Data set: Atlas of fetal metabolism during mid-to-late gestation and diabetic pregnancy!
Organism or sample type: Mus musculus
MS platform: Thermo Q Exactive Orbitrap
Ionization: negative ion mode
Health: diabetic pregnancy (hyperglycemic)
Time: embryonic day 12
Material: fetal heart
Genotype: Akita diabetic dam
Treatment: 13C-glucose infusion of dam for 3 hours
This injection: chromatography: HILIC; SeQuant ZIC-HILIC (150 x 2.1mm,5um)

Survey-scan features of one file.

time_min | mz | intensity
8.64 | 310.0961 | 2.4e4
8.70 | 178.0337 | 2.2e5
8.70 | 112.0389 | 2.2e5
8.70 | 190.0168 | 1.5e5
8.70 | 632.0982 | 1.4e5
8.70 | 443.0451 | 1.4e5
8.70 | 122.0233 | 9.4e4
8.70 | 182.9545 | 7.8e4
8.70 | 421.1153 | 7.0e4
8.70 | 191.0101 | 6.3e4
8.70 | 209.9959 | 6.3e4
8.70 | 130.0608 | 5.7e4
8.70 | 424.0361 | 5.3e4
8.70 | 515.0539 | 5.3e4
8.70 | 191.0114 | 5.1e4
8.70 | 533.0647 | 3.5e4
8.70 | 534.0638 | 3.0e4
8.70 | 88.0107 | 2.4e4
8.70 | 222.0067 | 2.2e4
8.70 | 90.0174 | 2.1e4
8.75 | 637.0563 | 2.3e5
8.75 | 361.0169 | 2.0e5
8.75 | 611.0888 | 2.0e5
8.75 | 817.1084 | 1.9e5
8.75 | 628.0547 | 1.6e5
8.75 | 379.0273 | 1.5e5
8.75 | 120.9794 | 1.4e5
8.75 | 258.0377 | 1.3e5
8.75 | 248.0404 | 1.2e5
8.75 | 303.5359 | 1.1e5
8.75 | 508.0594 | 1.1e5
8.75 | 346.0547 | 1.1e5
8.75 | 448.0030 | 8.8e4
8.75 | 839.0902 | 8.8e4
8.75 | 288.0050 | 6.5e4
8.75 | 305.5428 | 6.1e4
8.75 | 616.1475 | 5.9e4
8.75 | 659.0388 | 5.7e4
8.75 | 229.0822 | 5.6e4
8.75 | 364.0268 | 5.6e4
8.75 | 115.0490 | 5.3e4
8.75 | 265.9855 | 5.0e4
8.75 | 385.0621 | 4.3e4
8.75 | 465.9999 | 4.2e4
8.75 | 272.0026 | 3.8e4
8.75 | 247.9839 | 3.8e4
8.75 | 490.0492 | 3.4e4
8.75 | 367.0512 | 3.2e4
8.75 | 181.0437 | 3.1e4
8.75 | 259.9838 | 2.9e4
8.75 | 184.9514 | 2.8e4
8.75 | 315.0493 | 2.8e4
8.75 | 202.0712 | 2.8e4
8.75 | 431.0376 | 2.7e4
8.75 | 644.0230 | 2.7e4
8.75 | 290.9668 | 2.2e4
8.75 | 261.1489 | 1.4e4
8.80 | 168.9895 | 1.6e5
8.80 | 149.0353 | 1.2e5
8.80 | 171.0400 | 7.2e4
8.80 | 273.0374 | 6.8e4
8.80 | 562.0817 | 6.7e4
8.80 | 448.1118 | 6.4e4
8.80 | 260.9929 | 5.6e4
8.80 | 171.9995 | 5.4e4
8.80 | 105.0179 | 5.1e4
8.80 | 503.9982 | 3.5e4
8.80 | 189.0504 | 3.4e4
8.80 | 150.0386 | 2.8e4
8.80 | 120.0279 | 2.3e4
8.80 | 131.0247 | 1.8e4
8.86 | 373.0284 | 1.4e5
8.86 | 188.0189 | 3.0e4
8.86 | 513.1313 | 2.6e4
8.86 | 156.9418 | 2.5e4
8.86 | 217.0346 | 1.9e4
8.86 | 110.0233 | 1.6e4
8.86 | 158.0809 | 1.6e4
8.86 | 117.0046 | 1.6e4
8.91 | 492.0653 | 1.3e5
8.91 | 140.0039 | 6.4e4
8.91 | 769.0737 | 5.4e4
8.91 | 172.0239 | 4.6e4
8.91 | 567.0393 | 4.2e4
8.91 | 280.0126 | 4.1e4
8.91 | 589.0220 | 4.1e4
8.91 | 157.0129 | 4.1e4
8.91 | 241.9592 | 2.9e4
8.91 | 179.9963 | 2.5e4
8.91 | 292.0669 | 2.5e4
8.91 | 206.0457 | 2.4e4
8.91 | 140.0022 | 2.4e4
8.91 | 381.2023 | 1.8e4
8.97 | 161.9924 | 2.7e5
8.97 | 398.1292 | 2.2e5
8.97 | 239.0335 | 1.7e5
8.97 | 177.0393 | 1.4e5
8.97 | 340.9965 | 1.1e5
8.97 | 182.9362 | 9.8e4
8.97 | 219.9771 | 9.5e4
8.97 | 182.9875 | 8.8e4
8.97 | 120.0189 | 7.8e4
8.97 | 539.1477 | 7.2e4
8.97 | 233.0770 | 7.1e4
8.97 | 201.9851 | 6.0e4
8.97 | 123.0186 | 5.9e4
8.97 | 323.0768 | 4.9e4
8.97 | 350.0486 | 4.6e4
8.97 | 172.9567 | 4.0e4
8.97 | 294.0823 | 3.8e4
8.97 | 184.9327 | 3.4e4
8.97 | 179.9905 | 3.2e4
8.97 | 235.9610 | 2.7e4
8.97 | 278.0512 | 2.7e4
8.97 | 193.0264 | 2.7e4
8.97 | 167.9960 | 1.9e4
8.97 | 230.9853 | 1.6e4
8.97 | 100.0390 | 1.6e4
9.02 | 444.0307 | 2.6e5
9.02 | 102.0263 | 2.6e5
9.02 | 351.0986 | 1.9e5
9.02 | 217.9880 | 1.8e5
9.02 | 422.0490 | 1.7e5
9.02 | 347.0388 | 1.5e5
9.02 | 148.0230 | 1.5e5
9.02 | 180.0290 | 1.5e5
9.02 | 160.0237 | 1.0e5
9.02 | 167.0085 | 1.0e5
9.02 | 103.0297 | 9.4e4
9.02 | 180.0032 | 8.8e4
9.02 | 195.9682 | 8.7e4
9.02 | 266.0875 | 7.8e4
9.02 | 223.9931 | 7.8e4
9.02 | 260.0881 | 6.3e4
9.02 | 295.9656 | 5.7e4
9.02 | 208.0239 | 5.5e4
9.02 | 318.9771 | 5.5e4
9.02 | 253.0495 | 4.4e4
9.02 | 246.0247 | 4.3e4
9.02 | 149.0264 | 4.1e4
9.02 | 141.0075 | 3.9e4
9.02 | 376.1173 | 3.3e4
9.02 | 234.0278 | 2.5e4
9.02 | 136.0391 | 2.2e4
9.02 | 196.0238 | 2.2e4
9.02 | 122.9661 | 2.2e4
9.02 | 503.1604 | 2.0e4
9.02 | 88.9866 | 1.6e4
9.07 | 320.0743 | 2.7e5
9.07 | 229.0109 | 2.5e5
9.07 | 400.9885 | 1.8e5
9.07 | 274.1403 | 9.2e4
9.07 | 219.0611 | 8.7e4
9.07 | 622.0674 | 6.6e4
9.07 | 209.0194 | 6.5e4
9.07 | 232.0207 | 3.9e4
9.07 | 201.0507 | 3.8e4
9.07 | 204.0505 | 2.9e4
9.07 | 246.0722 | 2.9e4
9.07 | 194.9050 | 2.6e4
9.13 | 259.9700 | 2.7e5
9.13 | 357.9466 | 2.2e5
9.13 | 182.0084 | 1.4e5
9.13 | 194.9957 | 1.4e5
9.13 | 136.0225 | 1.4e5
9.13 | 297.9548 | 1.2e5
9.13 | 138.0183 | 1.0e5
9.13 | 140.0278 | 9.5e4
9.13 | 489.9919 | 8.0e4
9.13 | 252.9235 | 7.1e4
9.13 | 291.0116 | 6.3e4
9.13 | 254.0334 | 6.2e4
9.13 | 377.9209 | 5.7e4
9.13 | 248.0768 | 5.2e4
9.13 | 364.0648 | 4.9e4
9.13 | 285.0184 | 4.7e4
9.13 | 496.1059 | 4.1e4
9.13 | 252.0384 | 3.7e4
9.13 | 185.0751 | 2.8e4
9.13 | 275.9349 | 2.7e4
9.13 | 222.0610 | 2.7e4
9.13 | 302.0641 | 2.4e4
9.13 | 221.9832 | 2.2e4
9.13 | 511.9610 | 1.6e4
9.18 | 335.9648 | 2.4e5
9.18 | 307.0065 | 2.3e5
9.18 | 288.9960 | 2.1e5
9.18 | 455.9234 | 1.2e5
9.18 | 326.9880 | 1.1e5
9.18 | 322.0437 | 1.1e5
9.18 | 96.9569 | 9.1e4
9.18 | 133.0286 | 8.0e4
9.18 | 167.0007 | 7.6e4
9.18 | 672.9370 | 6.8e4
9.18 | 537.0405 | 5.5e4
9.18 | 194.9354 | 5.4e4
9.18 | 314.8796 | 5.3e4
9.18 | 341.0874 | 4.9e4
9.18 | 523.9972 | 4.1e4
9.18 | 408.1071 | 4.0e4
